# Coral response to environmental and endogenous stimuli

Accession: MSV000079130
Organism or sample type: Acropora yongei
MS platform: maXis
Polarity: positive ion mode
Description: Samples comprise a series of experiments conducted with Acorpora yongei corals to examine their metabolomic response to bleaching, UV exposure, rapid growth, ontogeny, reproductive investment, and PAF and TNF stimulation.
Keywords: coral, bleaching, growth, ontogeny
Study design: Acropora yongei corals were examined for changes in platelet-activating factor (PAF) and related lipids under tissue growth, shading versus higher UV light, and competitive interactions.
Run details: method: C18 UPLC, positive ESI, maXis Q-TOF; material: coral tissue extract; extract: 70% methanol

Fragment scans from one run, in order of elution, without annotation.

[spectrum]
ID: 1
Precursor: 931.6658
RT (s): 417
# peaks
198.052; 6
423.280; 9
448.316; 11
466.327; 100
467.331; 33
468.332; 11
469.903; 4

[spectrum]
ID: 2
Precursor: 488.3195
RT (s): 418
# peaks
120.968; 17
145.997; 7
176.994; 84
195.004; 11
217.992; 4
220.034; 7
365.308; 8
366.306; 5
382.856; 4
411.051; 4
412.311; 4
427.262; 8
445.269; 100
446.271; 30
447.274; 4

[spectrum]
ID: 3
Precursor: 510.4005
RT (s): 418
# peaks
104.109; 100
105.112; 14
125.002; 17
167.982; 17
184.074; 48
185.992; 5
449.240; 18
450.252; 7

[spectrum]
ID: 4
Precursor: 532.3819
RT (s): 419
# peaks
104.109; 50
146.987; 14
210.962; 16
214.125; 16
216.991; 14
222.983; 15
232.928; 12
240.923; 25
262.921; 14
295.100; 14
358.822; 12
362.871; 15
388.445; 12
424.741; 15
428.864; 15
429.268; 22
433.248; 15
449.229; 14
472.289; 13
473.301; 100
473.431; 13
474.303; 39

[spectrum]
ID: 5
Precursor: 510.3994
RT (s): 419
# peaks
90.979; 6
104.108; 100
105.112; 8
125.004; 9
166.062; 8
167.983; 24
171.983; 5
184.074; 45
185.076; 6
240.101; 8
342.880; 5
362.844; 6
363.884; 5
370.879; 6
375.262; 6
406.873; 5
449.239; 13
467.238; 10
492.387; 6
507.350; 7
508.353; 9
510.393; 50

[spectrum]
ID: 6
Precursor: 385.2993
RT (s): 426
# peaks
118.092; 57
162.937; 43
163.026; 36
164.917; 40
176.951; 64
206.935; 45
228.936; 42
233.846; 38
241.086; 36
247.957; 70
259.044; 41
262.299; 52
286.904; 36
287.100; 39
308.139; 39
312.996; 55
324.326; 100
325.329; 38
330.924; 52
338.893; 54
357.233; 57
364.917; 40

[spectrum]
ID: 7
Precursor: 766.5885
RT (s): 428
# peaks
125.000; 5
184.074; 100
185.079; 17
189.097; 8
197.098; 5
226.957; 10
235.037; 10
446.180; 9
449.229; 7
470.804; 9
550.763; 9
564.821; 6
579.818; 9
600.719; 6
622.750; 8

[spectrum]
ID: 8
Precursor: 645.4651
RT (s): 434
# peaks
104.107; 100
105.112; 27
132.103; 46
133.083; 27
178.111; 50
234.141; 25
376.933; 19
382.876; 19
383.304; 18
391.317; 14
396.959; 17
402.242; 14
415.907; 14
443.846; 21
454.831; 14
465.843; 19
496.800; 14
503.806; 18
527.777; 15
532.796; 14
556.758; 17
645.457; 93

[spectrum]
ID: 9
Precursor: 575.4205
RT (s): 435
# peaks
123.085; 100
191.189; 81
236.930; 97
288.924; 59
305.901; 83
341.176; 69
379.217; 61
389.313; 80
392.868; 78
394.343; 91
394.877; 89
410.302; 83
414.845; 64
434.833; 86
448.269; 67
449.863; 80
468.076; 78
487.248; 94
488.852; 72
491.350; 77
511.195; 58
517.197; 56

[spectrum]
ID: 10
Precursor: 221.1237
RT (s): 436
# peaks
91.057; 37
98.978; 33
105.071; 28
107.087; 21
112.991; 43
116.935; 23
117.069; 26
120.057; 23
128.065; 24
131.003; 100
134.943; 40
137.082; 24
137.951; 25
140.079; 26
149.015; 28
149.058; 27
166.921; 21
174.948; 21
175.093; 22
184.103; 22
193.056; 46
198.954; 27

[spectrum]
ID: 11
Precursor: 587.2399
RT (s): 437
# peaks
246.975; 52
267.136; 70
311.190; 52
334.886; 60
336.892; 59
356.865; 72
360.910; 66
367.207; 55
384.158; 59
385.169; 57
425.282; 65
439.221; 60
453.107; 66
455.090; 61
457.675; 85
483.198; 64
511.208; 100
512.219; 61
521.346; 62
528.207; 75
530.130; 57
543.230; 91

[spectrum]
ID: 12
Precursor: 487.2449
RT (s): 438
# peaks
151.045; 9
220.934; 9
262.876; 9
297.161; 9
300.924; 8
302.977; 8
310.074; 10
314.159; 9
320.919; 10
341.712; 12
367.195; 100
367.343; 8
368.197; 45
370.198; 9
385.206; 14
386.861; 8
423.232; 8
427.250; 9
445.260; 9
447.282; 9
449.777; 8
485.302; 12

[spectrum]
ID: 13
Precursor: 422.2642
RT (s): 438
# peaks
131.005; 14
149.019; 12
186.110; 20
188.922; 15
202.105; 18
211.054; 17
220.937; 23
221.121; 21
240.907; 16
250.147; 14
283.238; 14
296.869; 12
310.873; 17
319.174; 12
327.840; 14
338.369; 18
352.076; 13
354.860; 12
365.202; 12
367.202; 12
403.281; 100
404.289; 43

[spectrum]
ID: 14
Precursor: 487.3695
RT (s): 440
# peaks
169.106; 16
176.991; 21
219.042; 19
329.854; 19
335.859; 17
343.300; 21
344.873; 14
359.788; 14
366.859; 13
367.196; 100
367.442; 14
368.190; 17
369.198; 13
370.179; 14
376.836; 13
385.208; 19
386.187; 14
394.849; 16
403.281; 16
419.503; 16
445.269; 16
471.323; 13

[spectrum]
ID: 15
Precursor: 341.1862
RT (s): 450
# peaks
94.982; 40
105.003; 77
106.078; 42
107.085; 40
123.014; 38
137.027; 39
151.044; 97
153.024; 57
157.104; 48
159.016; 45
165.021; 100
171.033; 50
181.054; 39
201.048; 43
214.104; 40
223.062; 53
232.081; 65
245.082; 50
251.093; 83
262.054; 40
263.094; 47
269.106; 65

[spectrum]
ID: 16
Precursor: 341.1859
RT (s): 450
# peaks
110.979; 39
117.072; 33
127.011; 48
165.025; 38
166.031; 52
171.032; 47
180.043; 40
183.037; 53
184.043; 43
189.142; 41
203.057; 34
205.049; 100
207.050; 33
211.070; 42
221.053; 43
223.066; 53
233.087; 47
235.100; 34
244.924; 36
249.085; 56
251.092; 49
303.130; 37

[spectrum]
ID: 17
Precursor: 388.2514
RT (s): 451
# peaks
93.070; 7
121.105; 12
130.082; 8
148.114; 18
149.095; 12
167.106; 10
171.037; 7
176.107; 20
194.122; 8
195.122; 9
206.066; 7
219.089; 6
240.071; 7
241.077; 10
251.085; 7
260.934; 7
265.107; 7
276.121; 17
341.179; 100
342.184; 42
359.185; 9
388.247; 18

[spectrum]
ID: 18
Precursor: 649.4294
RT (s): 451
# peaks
137.097; 5
161.133; 5
184.077; 4
199.106; 4
209.131; 7
259.139; 5
314.153; 5
345.170; 5
346.184; 6
347.197; 100
348.197; 18
349.177; 4
371.168; 4
530.827; 4
531.337; 7
561.286; 5
561.306; 6
565.395; 5
575.315; 16
593.331; 5
593.523; 4
635.332; 8

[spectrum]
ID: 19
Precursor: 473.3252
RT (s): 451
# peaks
105.074; 34
131.087; 15
149.049; 21
163.112; 18
189.172; 17
191.148; 14
207.070; 15
209.165; 18
215.151; 15
219.139; 15
221.153; 16
222.155; 15
229.171; 17
277.050; 17
277.272; 17
299.189; 15
310.909; 17
341.178; 100
342.182; 45
345.176; 20
355.029; 15
409.166; 16

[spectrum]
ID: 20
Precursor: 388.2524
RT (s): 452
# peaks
119.052; 13
121.100; 25
134.099; 14
148.115; 14
149.027; 30
167.042; 14
170.109; 16
172.124; 13
176.109; 26
181.022; 13
193.051; 13
205.058; 14
245.089; 15
251.133; 13
257.129; 13
266.119; 16
276.120; 24
285.181; 13
341.177; 100
342.182; 24
352.869; 16
359.189; 19

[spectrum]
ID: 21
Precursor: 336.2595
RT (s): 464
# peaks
119.086; 6
137.096; 8
152.108; 20
157.007; 9
165.091; 8
182.122; 8
192.912; 7
195.087; 18
196.095; 12
220.254; 7
224.129; 100
225.131; 24
244.905; 7
247.146; 6
249.885; 8
251.095; 7
294.973; 7
311.189; 12
312.912; 6
329.196; 7
330.932; 9
332.915; 8

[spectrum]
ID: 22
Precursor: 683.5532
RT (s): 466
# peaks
184.079; 11
208.018; 8
226.953; 13
244.983; 14
288.914; 12
350.890; 10
353.194; 14
353.266; 100
354.277; 28
355.265; 9
371.202; 10
414.849; 10
461.938; 9
478.875; 9
480.165; 10
514.791; 9
555.786; 11
557.077; 11
564.188; 10
595.419; 13
614.756; 9
619.348; 9

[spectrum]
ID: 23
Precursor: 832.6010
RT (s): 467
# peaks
104.111; 15
184.075; 16
251.126; 14
283.118; 14
473.144; 12
526.320; 14
549.326; 13
612.675; 12
657.694; 16
663.726; 14
669.773; 12
699.700; 17
701.723; 12
705.503; 12
756.729; 14
779.480; 14
814.582; 56
815.570; 39
815.667; 18
816.580; 27
829.577; 13
832.594; 100

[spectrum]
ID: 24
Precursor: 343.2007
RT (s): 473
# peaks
98.979; 54
105.003; 53
110.977; 50
119.090; 49
129.071; 57
131.084; 50
135.114; 54
153.025; 92
153.994; 50
157.104; 92
175.074; 55
183.029; 76
184.042; 100
193.055; 92
199.145; 54
201.161; 54
205.104; 67
211.066; 89
245.089; 50
259.097; 53
295.175; 50
325.176; 83

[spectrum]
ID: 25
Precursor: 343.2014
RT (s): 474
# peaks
95.087; 39
105.004; 96
108.994; 43
121.043; 49
151.045; 40
165.021; 100
165.073; 42
171.035; 40
185.137; 47
209.088; 40
212.065; 74
213.101; 40
223.082; 47
229.078; 58
230.082; 42
236.073; 47
237.930; 40
246.103; 43
247.955; 45
259.098; 40
315.184; 41
316.202; 46

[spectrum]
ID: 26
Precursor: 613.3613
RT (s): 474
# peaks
119.052; 28
121.067; 34
145.101; 30
157.099; 40
163.116; 28
173.131; 33
175.116; 31
187.111; 34
193.098; 33
209.134; 26
211.149; 51
212.150; 30
213.171; 31
223.146; 32
225.129; 31
277.212; 36
297.148; 32
319.207; 28
343.191; 37
479.171; 31
525.329; 46
553.331; 100

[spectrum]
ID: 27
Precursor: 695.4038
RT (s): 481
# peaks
158.968; 86
184.071; 62
226.949; 91
240.901; 78
329.272; 59
354.919; 81
369.211; 62
378.332; 70
394.342; 100
398.920; 58
421.250; 59
425.249; 77
465.207; 69
502.827; 66
525.247; 59
532.266; 75
572.794; 66
584.812; 77
621.141; 75
624.728; 72
647.084; 58
661.910; 77

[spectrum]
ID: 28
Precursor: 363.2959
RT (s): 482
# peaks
95.088; 6
109.066; 6
122.108; 6
123.045; 5
123.082; 18
124.085; 7
135.093; 5
135.118; 6
137.096; 5
149.097; 7
161.136; 6
175.161; 6
179.144; 100
180.149; 14
181.150; 5
189.164; 5
206.202; 6
207.218; 6
236.902; 5
251.202; 5
274.960; 6
331.256; 5

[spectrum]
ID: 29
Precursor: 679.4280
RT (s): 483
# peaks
200.949; 77
251.126; 50
284.146; 52
289.160; 100
325.157; 38
336.924; 56
389.292; 37
403.282; 66
423.265; 34
424.846; 44
460.860; 39
468.837; 37
472.792; 41
517.825; 37
538.788; 40
546.753; 33
566.207; 47
567.173; 39
572.285; 33
576.716; 41
662.171; 34
677.427; 39

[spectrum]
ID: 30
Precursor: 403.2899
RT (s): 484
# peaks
125.002; 15
137.106; 13
151.008; 16
161.136; 14
162.944; 14
173.131; 13
196.037; 16
201.045; 13
236.131; 15
285.127; 18
290.902; 16
307.226; 18
313.176; 14
322.217; 15
339.168; 17
341.179; 33
342.187; 14
363.288; 39
364.291; 28
385.273; 100
386.273; 20
387.280; 15

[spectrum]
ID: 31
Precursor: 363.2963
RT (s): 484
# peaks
105.072; 13
107.087; 10
109.065; 11
109.104; 9
119.086; 7
121.102; 8
123.081; 54
123.119; 7
124.086; 8
131.089; 8
133.099; 9
135.082; 7
137.096; 11
179.144; 100
180.148; 10
193.163; 12
233.192; 6
275.205; 6
289.219; 6
307.229; 17
308.232; 11
331.263; 12

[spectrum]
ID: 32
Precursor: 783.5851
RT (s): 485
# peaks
129.091; 6
129.986; 9
135.003; 6
289.140; 7
371.224; 10
378.898; 7
385.272; 8
400.914; 5
401.169; 7
403.281; 100
404.285; 39
405.293; 15
413.261; 7
419.254; 6
487.835; 6
509.225; 6
583.521; 8
630.746; 7
637.266; 12
639.302; 6
695.363; 7
713.118; 6

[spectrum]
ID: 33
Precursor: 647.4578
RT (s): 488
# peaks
168.930; 7
223.092; 12
226.949; 5
333.158; 7
333.270; 6
335.220; 100
336.225; 34
337.220; 11
337.948; 6
338.241; 6
339.276; 6
344.203; 6
372.890; 8
376.901; 8
414.941; 7
446.895; 6
491.812; 6
519.384; 6
535.725; 6
540.776; 6
580.733; 6
602.783; 5

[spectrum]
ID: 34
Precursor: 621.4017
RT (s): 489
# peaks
141.018; 55
216.914; 56
218.027; 80
300.160; 73
307.217; 47
308.188; 57
311.259; 63
325.272; 52
335.216; 65
339.281; 58
350.900; 48
359.285; 60
420.869; 48
449.202; 47
471.279; 52
495.256; 50
530.344; 47
531.325; 54
534.771; 54
563.345; 90
564.350; 100
565.371; 52

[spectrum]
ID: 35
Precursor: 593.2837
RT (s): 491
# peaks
217.097; 3
234.151; 3
278.905; 4
279.121; 3
308.119; 5
320.887; 4
330.911; 4
384.198; 5
386.882; 3
392.890; 3
431.210; 3
434.804; 3
473.219; 4
494.275; 3
514.810; 3
533.253; 12
534.259; 7
564.231; 3
575.276; 5
591.278; 3
591.368; 5
593.277; 100

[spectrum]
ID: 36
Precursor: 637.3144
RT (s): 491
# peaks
109.100; 8
141.070; 6
147.119; 8
159.114; 6
210.931; 6
226.955; 8
239.051; 8
317.198; 7
337.029; 13
393.088; 20
394.085; 6
433.775; 7
452.801; 6
460.836; 6
470.128; 8
525.180; 26
527.184; 6
581.246; 100
581.336; 7
582.241; 38
583.246; 6
584.217; 6

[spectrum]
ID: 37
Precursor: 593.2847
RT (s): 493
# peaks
234.148; 11
250.172; 9
303.182; 9
390.204; 15
412.829; 11
431.345; 9
434.774; 10
442.221; 10
462.401; 10
478.231; 10
489.037; 9
501.228; 11
517.269; 11
533.250; 9
534.253; 10
560.484; 9
566.256; 9
575.428; 9
579.239; 9
590.293; 10
591.369; 10
593.277; 100

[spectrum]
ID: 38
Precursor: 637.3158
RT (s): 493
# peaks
139.110; 11
220.937; 9
226.954; 22
239.058; 10
267.111; 9
291.229; 10
300.882; 9
316.893; 9
321.890; 10
337.016; 11
393.089; 16
394.146; 10
402.766; 13
413.047; 12
470.123; 9
490.808; 11
507.225; 10
525.178; 31
561.224; 11
581.242; 100
581.501; 9
582.249; 33

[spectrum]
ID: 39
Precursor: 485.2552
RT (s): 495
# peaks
109.100; 24
128.044; 22
133.102; 19
152.983; 24
159.001; 25
191.037; 21
220.070; 21
228.054; 22
241.203; 23
266.120; 31
267.123; 32
313.144; 77
314.154; 36
315.164; 100
316.157; 25
321.041; 19
347.150; 67
348.149; 44
356.143; 19
357.651; 21
483.542; 19
485.248; 49

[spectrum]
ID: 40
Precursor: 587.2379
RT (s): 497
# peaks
132.994; 4
161.131; 5
226.956; 6
330.118; 6
414.148; 4
448.829; 7
473.802; 5
482.230; 5
484.201; 4
496.201; 4
509.212; 4
511.208; 6
513.239; 5
527.218; 8
528.358; 4
543.233; 15
544.237; 5
545.222; 4
556.359; 4
585.169; 4
585.410; 5
587.230; 100

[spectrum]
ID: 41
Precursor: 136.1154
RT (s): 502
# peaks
91.055; 15
93.056; 11
93.069; 8
104.053; 10
106.067; 31
119.063; 12
120.082; 65
121.092; 100
122.096; 6
123.090; 12
132.084; 12
134.097; 36

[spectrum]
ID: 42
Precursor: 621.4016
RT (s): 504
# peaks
135.003; 9
226.945; 11
254.106; 8
268.142; 11
372.887; 11
409.209; 10
416.841; 8
418.826; 9
457.278; 9
465.856; 11
471.290; 15
515.311; 11
517.328; 8
523.226; 10
529.777; 8
561.237; 16
563.352; 25
564.353; 16
564.397; 9
603.378; 21
604.381; 11
621.394; 100

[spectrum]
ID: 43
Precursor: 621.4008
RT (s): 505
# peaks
135.003; 18
161.133; 22
165.165; 17
179.105; 16
198.994; 19
209.139; 19
311.144; 16
330.874; 21
334.213; 19
340.221; 16
353.283; 19
390.951; 21
487.374; 17
512.951; 16
529.327; 16
530.319; 21
561.246; 36
563.353; 100
564.351; 51
564.405; 17
596.265; 23
619.318; 17

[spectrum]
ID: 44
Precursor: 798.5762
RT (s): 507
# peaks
117.073; 9
119.089; 12
149.134; 9
161.130; 10
181.159; 12
184.075; 100
185.073; 9
187.116; 14
226.126; 10
267.211; 10
268.221; 12
269.187; 10
331.224; 12
359.254; 22
371.260; 10
378.256; 10
408.828; 9
448.290; 11
565.262; 11
633.444; 13
781.666; 12
796.582; 9

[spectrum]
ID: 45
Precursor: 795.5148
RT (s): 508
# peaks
117.072; 28
119.089; 20
129.055; 31
131.089; 24
135.119; 24
145.100; 21
155.084; 27
161.134; 61
175.151; 20
176.156; 19
184.072; 53
201.168; 24
239.185; 26
267.207; 22
284.208; 25
285.218; 23
286.224; 33
331.228; 100
360.261; 30
383.247; 21
633.453; 20
634.461; 26

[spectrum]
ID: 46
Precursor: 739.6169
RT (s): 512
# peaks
106.957; 12
184.075; 27
226.953; 10
243.934; 14
310.130; 10
330.903; 14
372.883; 12
381.298; 100
382.299; 67
383.296; 12
384.197; 13
413.253; 10
424.339; 11
507.960; 10
529.997; 10
542.792; 10
557.218; 14
562.860; 11
625.037; 10
626.804; 15
669.608; 14
737.013; 13

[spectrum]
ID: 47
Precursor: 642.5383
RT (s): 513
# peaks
138.133; 69
145.050; 67
159.116; 54
214.955; 48
226.947; 78
283.117; 65
285.282; 67
288.237; 66
289.188; 58
297.168; 57
299.183; 100
300.188; 70
301.237; 52
304.907; 57
308.898; 56
361.326; 52
368.889; 48
385.837; 52
410.910; 55
521.178; 67
531.345; 60
535.841; 49

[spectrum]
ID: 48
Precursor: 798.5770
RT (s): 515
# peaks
145.108; 13
158.968; 15
183.120; 12
184.075; 100
185.132; 13
193.081; 13
242.932; 13
244.212; 14
269.173; 13
295.151; 13
333.239; 28
379.104; 14
413.265; 12
414.275; 12
456.935; 14
479.311; 12
495.298; 15
530.804; 13
616.821; 13
635.490; 15
795.616; 19
796.632; 18

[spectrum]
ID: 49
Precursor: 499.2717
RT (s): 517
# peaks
145.051; 14
171.001; 12
201.078; 12
201.167; 11
203.142; 9
226.951; 32
315.165; 18
316.164; 9
333.243; 23
334.250; 10
341.180; 100
342.186; 27
343.184; 15
348.153; 27
348.661; 11
357.155; 10
357.657; 10
359.184; 13
361.164; 20
361.660; 17
370.156; 11
418.232; 10

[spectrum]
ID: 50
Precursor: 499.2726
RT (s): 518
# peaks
109.106; 8
132.089; 8
163.062; 11
171.000; 12
213.049; 8
226.955; 11
237.071; 10
259.207; 13
276.141; 8
315.165; 34
316.164; 15
333.243; 16
341.179; 100
342.184; 32
345.182; 11
348.151; 13
357.657; 9
359.196; 10
361.163; 36
361.665; 21
373.264; 8
499.268; 28

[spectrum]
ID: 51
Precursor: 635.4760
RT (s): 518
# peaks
109.101; 18
119.087; 51
121.104; 21
131.088; 20
135.119; 16
137.099; 15
145.098; 16
147.118; 25
161.134; 24
163.151; 16
175.146; 25
187.146; 27
199.149; 18
201.163; 32
226.953; 39
259.209; 16
283.203; 16
285.220; 41
333.244; 100
334.250; 46
359.260; 28
635.469; 34

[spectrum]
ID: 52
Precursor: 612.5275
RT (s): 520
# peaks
119.087; 10
129.071; 10
143.120; 13
144.104; 9
173.128; 10
195.171; 10
200.152; 11
200.952; 10
209.131; 12
226.959; 13
239.230; 18
241.142; 11
257.249; 11
285.141; 12
297.201; 23
298.931; 13
313.155; 12
313.374; 10
326.156; 13
413.277; 10
609.232; 9
612.520; 100

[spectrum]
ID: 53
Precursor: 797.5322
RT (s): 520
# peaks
131.084; 15
135.114; 16
166.082; 18
184.074; 100
185.075; 17
201.167; 14
217.129; 14
259.211; 13
271.165; 14
285.227; 17
333.242; 21
334.253; 15
343.153; 14
347.253; 13
360.098; 13
385.235; 16
387.896; 15
407.203; 15
495.288; 14
590.835; 15
635.494; 13
793.578; 13

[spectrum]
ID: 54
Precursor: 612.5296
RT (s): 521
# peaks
135.000; 29
144.102; 17
195.125; 17
195.171; 15
200.938; 18
215.201; 14
216.098; 30
223.098; 18
226.953; 15
239.238; 17
257.252; 15
269.186; 14
281.299; 20
296.911; 19
297.207; 20
298.226; 15
311.141; 15
345.246; 17
378.926; 13
547.763; 19
610.504; 18
612.524; 100

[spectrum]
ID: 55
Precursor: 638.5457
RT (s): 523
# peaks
152.150; 44
171.071; 40
176.145; 40
209.137; 51
226.953; 67
240.898; 44
262.899; 37
267.908; 49
283.219; 44
297.203; 100
298.185; 44
317.084; 41
356.287; 41
378.907; 51
385.228; 41
390.850; 44
428.832; 35
430.854; 39
430.928; 37
507.813; 36
636.323; 44
636.434; 34

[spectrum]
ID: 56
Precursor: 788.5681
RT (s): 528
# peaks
144.061; 27
146.985; 70
162.049; 25
184.075; 26
204.042; 26
226.950; 93
242.927; 29
310.933; 21
336.937; 26
382.871; 25
413.871; 25
447.907; 28
496.337; 27
516.829; 23
554.781; 25
586.512; 23
605.485; 29
606.519; 29
723.722; 24
729.481; 100
730.486; 63
785.457; 25

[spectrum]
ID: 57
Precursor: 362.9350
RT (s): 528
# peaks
140.076; 6
158.966; 100
224.921; 14
226.949; 30
228.183; 11
230.144; 5
243.096; 12
269.303; 9
278.901; 15
282.863; 11
284.019; 14
292.020; 16
297.181; 14
299.105; 14
300.882; 22
318.946; 13
321.214; 10
361.235; 20
361.276; 8
361.367; 11

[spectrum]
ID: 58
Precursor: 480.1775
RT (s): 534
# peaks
90.981; 9
122.948; 10
175.059; 13
208.953; 11
218.892; 29
220.889; 28
228.886; 29
230.880; 15
230.940; 9
259.156; 9
259.945; 9
261.147; 9
273.158; 9
301.196; 45
303.201; 23
393.162; 10
422.218; 10
439.145; 100
440.146; 21
441.142; 42
477.309; 9
478.334; 9

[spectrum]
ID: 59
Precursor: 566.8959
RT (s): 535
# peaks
123.046; 21
131.030; 15
158.962; 33
220.128; 18
226.952; 100
227.959; 16
234.139; 19
242.920; 15
251.190; 16
277.143; 16
296.908; 17
298.897; 18
308.912; 21
339.172; 15
353.868; 15
360.276; 16
463.394; 18
474.825; 15
505.375; 18
532.850; 16
549.196; 17
565.390; 18

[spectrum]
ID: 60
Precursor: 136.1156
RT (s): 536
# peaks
93.070; 9
102.976; 8
105.058; 6
106.067; 36
119.086; 12
120.083; 66
120.975; 4
121.090; 100
122.086; 18
134.098; 23
136.113; 39
